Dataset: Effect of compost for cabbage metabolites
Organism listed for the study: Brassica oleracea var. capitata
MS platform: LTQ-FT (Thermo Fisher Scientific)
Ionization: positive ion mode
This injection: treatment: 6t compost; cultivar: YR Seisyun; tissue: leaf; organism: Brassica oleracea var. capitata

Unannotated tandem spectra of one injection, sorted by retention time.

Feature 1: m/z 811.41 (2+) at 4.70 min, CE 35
<mz>1222.63 1221.61 1166.61 1165.60 1164.56 1066.49 1065.48 995.55 994.49 801.80 793.58 788.59 787.96 737.46 736.68 728.44 727.73 722.76 681.01 680.15 666.23</mz>
<abundance>5 5 4 14 12 5 6 3 4 5 7 12 5 26 100 3 3 13 11 45 13</abundance>

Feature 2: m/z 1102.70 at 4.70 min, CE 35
<mz>1084.64 1083.59 1073.51 1044.46 1043.56 989.45 971.35 970.21 893.46 892.45 891.53 875.58 874.45 745.34 666.35 665.26 648.19 647.27 633.29 632.31 608.39 607.35 598.26 536.43 514.25 504.26 487.37 486.17 485.28 392.33 391.31 372.16 339.19</mz>
<abundance>47 12 4 23 16 6 9 3 8 14 6 3 4 5 78 100 24 30 3 4 7 14 5 4 5 6 4 20 25 4 5 4 11</abundance>

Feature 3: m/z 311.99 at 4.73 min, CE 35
<mz>284.03 283.27 269.93 249.18 248.07 247.08 245.98 242.05 211.09 210.11 206.02 203.97 177.15</mz>
<abundance>100 15 55 4 29 14 62 3 6 5 8 23 4</abundance>

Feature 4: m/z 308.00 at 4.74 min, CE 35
<mz>280.04 266.02 245.15 244.07 209.21 208.10 202.03 175.05</mz>
<abundance>100 50 10 80 10 6 28 7</abundance>

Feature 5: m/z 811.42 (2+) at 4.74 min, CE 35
<mz>1222.61 1221.63 1165.59 1164.55 1066.59 1065.53 994.48 801.85 794.06 793.20 788.56 787.84 737.38 736.59 728.03 722.64 680.49 679.84 666.10</mz>
<abundance>4 6 11 15 4 6 3 6 4 7 13 7 14 100 4 12 28 27 12</abundance>

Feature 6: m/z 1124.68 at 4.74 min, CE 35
<mz>1106.68 1105.81 1096.64 1066.66 1065.67 1038.63 995.69 994.81</mz>
<abundance>22 16 4 100 61 4 6 5</abundance>

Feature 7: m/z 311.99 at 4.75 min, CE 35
<mz>283.99 283.15 269.92 249.18 248.10 247.11 246.01 242.01 211.13 210.14 209.24 206.09 203.93 179.03 177.11</mz>
<abundance>100 12 51 3 31 12 58 3 5 7 3 9 18 4 5</abundance>

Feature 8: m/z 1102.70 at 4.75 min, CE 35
<mz>1084.67 1083.64 1044.41 1043.42 971.46 892.35 891.33 875.40 834.29 745.29 666.29 665.25 648.39 647.35 632.38 607.24 598.18 514.32 504.33 486.22 485.26 391.31 339.19</mz>
<abundance>29 17 11 15 7 13 5 3 4 4 37 100 14 29 3 11 3 4 5 17 19 4 7</abundance>

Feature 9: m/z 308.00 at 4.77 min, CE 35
<mz>280.05 265.93 245.13 244.02 209.17 208.10 202.11 180.20 175.10</mz>
<abundance>100 48 12 84 9 6 27 3 7</abundance>

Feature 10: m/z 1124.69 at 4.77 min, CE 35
<mz>1106.70 1105.74 1096.67 1095.66 1066.65 1065.70 1038.76 1037.62 995.71 994.56</mz>
<abundance>22 23 4 4 85 100 4 3 6 8</abundance>

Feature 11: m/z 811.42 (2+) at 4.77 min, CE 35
<mz>1222.64 1221.60 1166.60 1165.61 1164.55 1066.51 1065.47 994.40 801.73 793.58 788.65 787.97 737.44 736.61 723.48 722.66 680.97 680.09 666.23</mz>
<abundance>4 7 3 10 14 5 6 3 5 7 10 9 14 100 3 10 8 53 13</abundance>

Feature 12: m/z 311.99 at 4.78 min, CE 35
<mz>284.04 283.20 269.95 269.03 249.09 248.04 247.06 246.06 245.26 242.00 211.11 210.16 209.14 208.08 206.04 204.98 203.96 179.08 177.13</mz>
<abundance>100 22 57 5 6 30 16 58 7 4 7 6 4 3 10 3 22 3 7</abundance>

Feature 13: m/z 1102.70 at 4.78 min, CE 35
<mz>1084.64 1083.76 1074.54 1044.43 1043.62 971.52 893.34 892.39 891.40 834.56 746.45 666.38 665.27 648.35 647.34 608.26 607.28 599.27 598.33 504.23 487.30 486.31 485.35 372.21 339.19</mz>
<abundance>30 18 4 22 9 6 6 13 8 4 4 72 100 25 34 10 8 3 3 4 4 23 29 3 11</abundance>

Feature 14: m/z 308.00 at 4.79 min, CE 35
<mz>279.98 265.94 245.11 244.11 209.06 208.08 202.13 175.03</mz>
<abundance>100 52 11 87 8 7 28 9</abundance>

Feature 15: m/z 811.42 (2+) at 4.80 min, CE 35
<mz>1222.61 1221.68 1166.66 1165.60 1164.57 1066.55 1065.48 994.56 801.75 794.03 793.20 789.03 788.13 737.56 736.64 727.77 723.44 722.61 680.99 680.13 666.59 665.83 308.20</mz>
<abundance>6 6 4 13 16 5 5 4 5 3 6 5 18 18 100 4 4 9 10 46 8 7 3</abundance>

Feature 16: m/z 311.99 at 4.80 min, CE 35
<mz>284.11 283.17 270.04 269.14 249.08 248.07 247.09 246.00 242.02 211.09 210.07 209.13 208.11 206.09 203.95 177.09</mz>
<abundance>100 17 57 6 3 35 16 61 4 6 7 4 3 9 23 4</abundance>

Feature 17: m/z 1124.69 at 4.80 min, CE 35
<mz>1106.69 1105.69 1096.58 1095.60 1066.61 1065.61 1038.69 1037.74 995.62 994.60 863.62</mz>
<abundance>27 21 4 3 93 100 3 3 6 8 4</abundance>

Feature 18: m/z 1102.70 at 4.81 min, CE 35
<mz>1084.65 1083.63 1044.41 1043.47 988.38 971.55 970.47 892.43 891.39 745.29 666.41 665.27 648.26 647.33 632.35 619.28 607.29 598.32 504.21 486.32 485.31 339.26</mz>
<abundance>30 26 9 14 4 4 6 12 9 5 33 100 13 31 5 3 11 4 5 16 24 6</abundance>

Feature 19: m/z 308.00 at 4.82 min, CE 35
<mz>279.99 265.91 245.09 243.99 209.02 208.03 202.02 179.99 175.09</mz>
<abundance>100 60 13 91 9 8 26 3 8</abundance>

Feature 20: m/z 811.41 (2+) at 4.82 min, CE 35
<mz>1222.64 1221.58 1166.56 1165.60 1164.56 1066.59 1065.61 994.49 801.68 793.71 792.97 789.00 788.13 737.02 736.32 727.79 723.55 722.65 681.03 680.13 666.55 665.88</mz>
<abundance>6 11 6 15 22 8 10 6 7 10 4 5 27 100 77 6 4 19 10 72 9 12</abundance>

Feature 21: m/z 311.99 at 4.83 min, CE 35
<mz>284.00 283.17 269.91 249.13 248.04 247.12 246.07 241.93 211.10 210.15 205.98 204.01 177.03</mz>
<abundance>100 8 57 4 32 10 66 3 6 5 7 15 6</abundance>

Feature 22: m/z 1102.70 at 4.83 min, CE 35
<mz>1084.57 1083.54 1074.46 1044.45 1043.39 971.51 970.47 893.37 892.41 891.44 730.32 666.40 665.30 648.28 647.25 607.37 598.38 536.21 504.31 486.29 485.30 372.21 339.19</mz>
<abundance>28 18 3 13 13 7 4 3 10 7 3 46 100 15 30 7 4 4 5 15 23 5 8</abundance>

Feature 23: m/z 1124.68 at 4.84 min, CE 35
<mz>1106.63 1105.70 1095.64 1066.61 1065.67 1038.64 1037.58 995.70 994.63</mz>
<abundance>22 22 3 81 100 4 3 5 8</abundance>

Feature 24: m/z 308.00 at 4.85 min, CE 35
<mz>280.02 265.93 245.16 244.05 209.07 208.17 202.02 175.00</mz>
<abundance>100 53 12 94 8 8 31 8</abundance>

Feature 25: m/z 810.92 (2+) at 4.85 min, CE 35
<mz>1222.51 1221.57 1165.62 1164.55 1066.45 1065.38 994.41 793.87 793.13 788.53 787.78 736.66 727.74 723.17 722.36 681.03 680.04 666.90 665.98</mz>
<abundance>4 8 9 15 3 7 4 3 4 9 8 100 4 4 9 3 43 3 12</abundance>

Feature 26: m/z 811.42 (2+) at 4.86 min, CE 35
<mz>1222.63 1221.62 1165.55 1164.58 1066.53 1065.47 801.98 794.04 793.21 788.58 787.89 737.49 736.64 728.39 727.72 723.52 722.73 680.96 680.14 666.18</mz>
<abundance>6 6 12 12 6 5 5 7 7 15 9 25 100 3 5 4 12 13 55 12</abundance>

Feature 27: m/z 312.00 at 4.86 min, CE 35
<mz>283.96 283.22 269.96 249.14 248.07 247.10 246.06 241.90 211.12 210.08 209.20 206.07 203.94 182.08 178.99 177.00</mz>
<abundance>100 12 65 6 37 13 67 4 7 5 4 10 23 4 4 6</abundance>

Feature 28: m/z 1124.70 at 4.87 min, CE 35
<mz>1106.65 1105.65 1096.62 1095.60 1066.65 1065.67 1038.71 1037.72 995.64 994.54</mz>
<abundance>22 23 4 3 91 100 4 4 6 8</abundance>

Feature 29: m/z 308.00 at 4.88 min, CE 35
<mz>280.01 265.96 245.07 244.08 209.07 208.07 202.01 180.03 175.07</mz>
<abundance>100 52 11 82 9 8 31 3 8</abundance>

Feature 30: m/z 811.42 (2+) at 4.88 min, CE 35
<mz>1222.64 1221.62 1166.59 1165.58 1164.55 1066.56 1065.49 994.43 801.82 794.08 793.20 789.06 788.12 737.90 737.03 736.33 728.42 727.72 723.47 722.62 680.49 679.82 666.50 665.85 308.25</mz>
<abundance>8 11 5 16 26 6 12 7 9 6 10 5 27 3 100 85 4 7 5 17 49 38 9 10 4</abundance>

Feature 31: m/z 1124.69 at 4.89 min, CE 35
<mz>1106.75 1105.68 1096.80 1066.64 1065.70 1038.65 995.57 994.60</mz>
<abundance>27 22 4 100 94 4 8 6</abundance>

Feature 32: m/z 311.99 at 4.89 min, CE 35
<mz>284.08 283.15 270.04 269.43 249.09 248.03 247.11 246.03 211.21 210.20 206.12 203.99 179.10 177.06</mz>
<abundance>100 9 46 9 4 33 13 60 6 7 9 19 3 5</abundance>

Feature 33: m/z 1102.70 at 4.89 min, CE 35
<mz>1084.55 1083.52 1044.51 1043.32 989.46 971.44 892.44 891.55 874.69 745.26 666.35 665.28 648.30 647.27 608.26 607.29 598.22 535.94 514.40 504.42 487.35 486.25 485.30 391.22 339.17</mz>
<abundance>28 21 12 16 4 4 12 8 4 4 41 100 13 32 3 8 3 4 3 4 3 17 25 3 5</abundance>

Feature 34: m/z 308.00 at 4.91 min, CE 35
<mz>279.97 266.00 245.15 244.03 238.03 209.19 208.11 202.01 180.10 175.06</mz>
<abundance>100 53 13 84 3 9 7 29 3 8</abundance>

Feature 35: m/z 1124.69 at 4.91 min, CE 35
<mz>1106.67 1105.71 1096.65 1066.61 1065.63 1038.70 1037.54 995.61 994.51</mz>
<abundance>25 20 4 100 87 5 3 6 7</abundance>

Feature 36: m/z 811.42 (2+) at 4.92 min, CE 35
<mz>1222.62 1221.59 1166.66 1165.64 1164.55 1066.50 1065.53 994.42 801.73 794.24 793.30 788.93 788.16 737.42 736.60 727.74 723.09 722.31 681.06 680.10 666.08</mz>
<abundance>5 7 4 13 17 5 9 4 6 3 10 5 16 15 100 4 7 5 7 48 11</abundance>

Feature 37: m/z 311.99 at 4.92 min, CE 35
<mz>284.04 283.26 269.88 249.08 248.08 247.14 246.05 245.09 241.94 211.07 210.10 206.09 203.93 178.99 177.10</mz>
<abundance>100 13 58 3 32 15 59 3 3 5 6 11 18 4 6</abundance>

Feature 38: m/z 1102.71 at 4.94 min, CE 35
<mz>1084.52 1044.40 989.55 988.32 971.38 893.44 892.48 891.49 875.67 860.38 835.42 746.34 745.45 666.39 665.38 648.30 647.11 633.18 632.23 608.33 607.33 599.29 598.33 515.28 504.22 487.32 486.34 485.29 392.22 339.13</mz>
<abundance>46 31 3 3 8 5 15 4 4 3 4 6 3 100 82 34 21 5 4 8 6 4 6 4 3 6 23 14 3 6</abundance>

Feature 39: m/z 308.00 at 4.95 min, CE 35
<mz>280.06 266.01 245.13 244.04 209.13 208.09 201.94 175.06</mz>
<abundance>100 52 15 86 9 9 29 7</abundance>

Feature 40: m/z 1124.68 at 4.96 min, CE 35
<mz>1106.63 1105.62 1095.68 1066.65 1065.69 1038.68 995.63 994.61</mz>
<abundance>26 24 4 96 100 4 7 6</abundance>
